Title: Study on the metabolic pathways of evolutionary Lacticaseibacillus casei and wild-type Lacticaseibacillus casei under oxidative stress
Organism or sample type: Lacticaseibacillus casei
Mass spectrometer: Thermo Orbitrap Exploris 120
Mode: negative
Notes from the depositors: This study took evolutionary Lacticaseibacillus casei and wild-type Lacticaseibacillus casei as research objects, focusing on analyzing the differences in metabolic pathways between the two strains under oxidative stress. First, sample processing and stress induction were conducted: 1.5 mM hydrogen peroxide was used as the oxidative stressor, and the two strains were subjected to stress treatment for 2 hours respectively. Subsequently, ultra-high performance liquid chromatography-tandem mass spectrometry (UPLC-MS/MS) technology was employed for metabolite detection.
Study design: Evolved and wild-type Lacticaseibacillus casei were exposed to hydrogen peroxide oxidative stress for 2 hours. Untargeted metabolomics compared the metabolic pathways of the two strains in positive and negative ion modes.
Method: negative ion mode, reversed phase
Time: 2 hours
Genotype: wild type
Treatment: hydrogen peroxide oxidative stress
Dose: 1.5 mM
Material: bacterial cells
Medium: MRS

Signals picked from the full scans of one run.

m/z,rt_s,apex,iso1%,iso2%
117.019,280,9.2e5,-,-
324.231,280,5.5e5,15,39
303.007,280,1.3e6,14,32
375.184,280,7.0e5,24,-
257.151,281,1.1e6,13,-
957.507,281,3.1e6,54,18
911.502,281,2.9e6,51,18
101.024,282,9.8e5,-,-
947.478,282,8.2e5,67,54
228.124,282,1.2e6,13,-
251.129,282,4.4e5,19,-
75.009,283,2.7e6,-,-
795.454,283,2.3e6,44,15
117.019,283,7.8e5,-,-
262.145,283,7.7e5,17,-
87.009,283,3.2e6,-,-
262.109,283,7.1e5,14,-
113.024,283,6.9e5,-,-
296.093,284,4.7e5,-,-
96.970,284,7.0e5,-,-
291.135,284,5.3e5,19,-
353.233,285,5.9e5,25,-
265.051,285,5.3e5,19,-
101.024,285,9.8e5,-,-
132.924,285,8.4e5,-,-
578.137,285,5.3e5,42,19
87.009,286,3.0e6,-,-
498.290,286,5.9e5,34,-
407.280,286,6.1e5,29,-
443.257,286,5.8e5,35,38
765.444,287,8.5e5,41,13
289.070,287,4.8e5,-,-
369.013,287,4.3e5,22,46
394.942,287,2.3e6,17,-
321.007,287,7.5e5,16,-
339.200,287,1.8e6,21,-
118.927,287,1.2e6,-,-
116.921,287,5.1e5,-,-
87.009,287,2.8e6,-,-
99.926,287,5.7e5,-,-
259.192,288,5.6e5,-,-
129.056,288,9.0e5,-,-
985.502,288,6.4e5,54,-
275.041,288,1.4e6,17,-
117.019,288,8.7e5,-,-
939.496,288,4.8e5,44,21
187.134,288,4.6e5,-,-
75.009,289,2.7e6,-,-
114.934,289,2.4e6,-,-
113.024,289,6.5e5,-,-
243.160,290,3.0e6,14,-
102.934,290,5.5e5,-,-
383.303,290,1.0e6,20,-
101.024,290,9.6e5,-,-
113.024,290,6.0e5,-,-
925.478,290,4.4e5,56,-
311.223,291,3.2e6,22,3
75.009,291,2.6e6,-,-
809.397,291,4.4e5,48,-
193.087,291,9.6e5,19,-
116.933,291,5.6e5,-,-
129.056,292,7.3e5,-,-
237.113,293,9.0e5,13,-
453.286,294,2.1e6,23,5
407.280,295,1.3e6,25,-
117.019,295,8.3e5,-,-
276.124,295,6.3e5,22,-
75.009,295,2.7e6,-,-
101.024,295,9.5e5,-,-
129.056,295,7.9e5,-,-
242.140,295,1.1e6,12,-
96.970,295,5.8e5,-,-
448.307,296,4.9e5,26,-
118.933,296,4.8e5,-,-
116.934,296,4.8e5,-,-
311.169,296,3.0e6,-,-
253.145,296,4.4e5,-,-
98.939,296,1.2e6,-,-
309.174,296,6.7e5,21,-
113.024,296,5.8e5,-,-
101.934,297,2.6e6,-,-
312.172,297,6.4e5,12,-
177.092,297,1.2e6,12,-
315.245,297,1.1e6,-,-
353.233,298,4.9e5,19,-
437.291,298,2.7e6,26,5
101.024,298,9.4e5,-,-
349.215,299,1.7e6,23,39
469.257,299,1.3e6,24,-
118.933,299,5.3e5,-,-
114.934,299,2.5e6,-,-
381.226,299,9.1e5,23,-
116.921,299,6.5e5,-,-
627.485,299,4.6e5,36,-
87.009,299,2.6e6,-,-
118.927,299,1.5e6,-,-
413.164,299,1.2e6,31,-
214.859,299,1.0e6,-,-
461.169,299,5.9e5,25,37
309.207,300,1.3e6,21,-
329.234,301,2.9e6,20,-
101.934,301,2.6e6,-,-
448.307,301,7.0e5,30,-
75.009,301,2.5e6,-,-
129.056,302,6.8e5,10,-
633.401,302,4.5e5,42,-
87.009,302,2.5e6,-,-
129.056,302,7.2e5,9,-
485.282,303,8.8e5,-,-
236.106,303,5.4e5,-,-
101.934,304,2.8e6,-,-
381.312,305,4.4e5,28,-
101.934,306,2.8e6,-,-
99.926,306,6.4e5,-,-
645.326,306,2.7e6,32,-
118.933,306,5.8e5,-,-
217.854,306,2.1e6,-,-
101.934,307,3.1e6,-,-
116.921,307,7.4e5,-,-
87.009,308,2.4e6,-,-
118.927,308,1.4e6,-,-
98.939,308,1.3e6,-,-
118.927,309,1.6e6,-,-
299.776,310,4.4e5,-,-
101.934,310,3.0e6,-,-
234.820,310,1.3e6,-,-
309.171,310,5.1e5,-,-
101.024,311,8.6e5,-,-
75.009,311,2.3e6,-,-
98.939,311,1.5e6,-,-
923.506,311,4.6e5,-,-
116.933,311,4.6e5,-,-
420.250,312,2.6e6,23,7
492.181,312,9.4e5,36,-
793.402,312,7.2e5,52,18
431.184,312,6.5e5,25,-
374.245,312,6.2e5,19,-
118.927,312,1.6e6,-,-
114.934,312,2.7e6,-,-
116.934,312,4.8e5,-,-
345.228,312,3.3e6,21,3
539.299,312,7.2e5,-,-
309.207,313,1.7e6,22,-
291.197,313,7.2e5,23,-
700.322,314,4.4e5,-,-
236.817,314,5.3e5,-,-
118.933,315,5.7e5,-,-
239.129,315,1.7e6,17,-
101.934,315,3.4e6,-,-
118.927,315,1.6e6,-,-
349.215,315,1.6e6,22,32
413.164,315,1.1e6,29,48
381.226,315,9.6e5,21,-
98.939,316,1.5e6,-,-
329.233,316,1.0e6,-,-
279.767,316,8.2e5,-,-
194.082,318,6.7e5,-,-
75.009,318,2.2e6,-,-
98.939,318,1.7e6,-,-
118.927,318,1.6e6,-,-
277.770,318,8.8e5,-,-
309.207,319,1.6e6,19,5
118.933,319,5.9e5,-,-
631.385,319,5.6e5,50,-
215.165,319,1.5e6,12,-
394.333,320,4.5e5,-,-
114.934,320,2.8e6,-,-
327.218,320,5.9e5,26,-
75.009,320,2.1e6,-,-
412.966,321,1.3e6,8,-
459.202,321,9.0e5,30,-
368.977,321,6.2e5,-,-
384.161,321,4.4e5,36,-
449.174,321,4.3e5,29,31
218.853,321,9.4e5,-,-
208.825,321,5.7e5,-,-
194.924,321,5.5e5,-,-
148.919,321,5.2e5,-,-
374.132,322,9.7e5,30,35
174.864,322,7.0e5,-,-
355.158,322,2.3e6,26,-
91.004,322,1.0e6,-,-
318.779,322,4.6e5,-,-
75.009,322,2.1e6,-,-
192.929,322,1.2e6,-,-
340.860,323,4.6e5,-,-
98.939,323,1.8e6,-,-
279.160,324,1.1e6,14,-
339.166,324,1.5e6,18,-
199.851,324,9.6e5,-,-
315.254,325,3.2e6,19,-
293.161,325,4.4e5,-,-
329.138,325,4.2e5,-,-
116.924,325,4.2e5,-,-
118.933,325,5.3e5,-,-
297.733,326,9.8e5,-,-
517.126,326,4.3e5,17,-
241.793,326,4.9e5,-,-
353.200,326,4.2e5,-,-
98.939,327,1.9e6,-,-
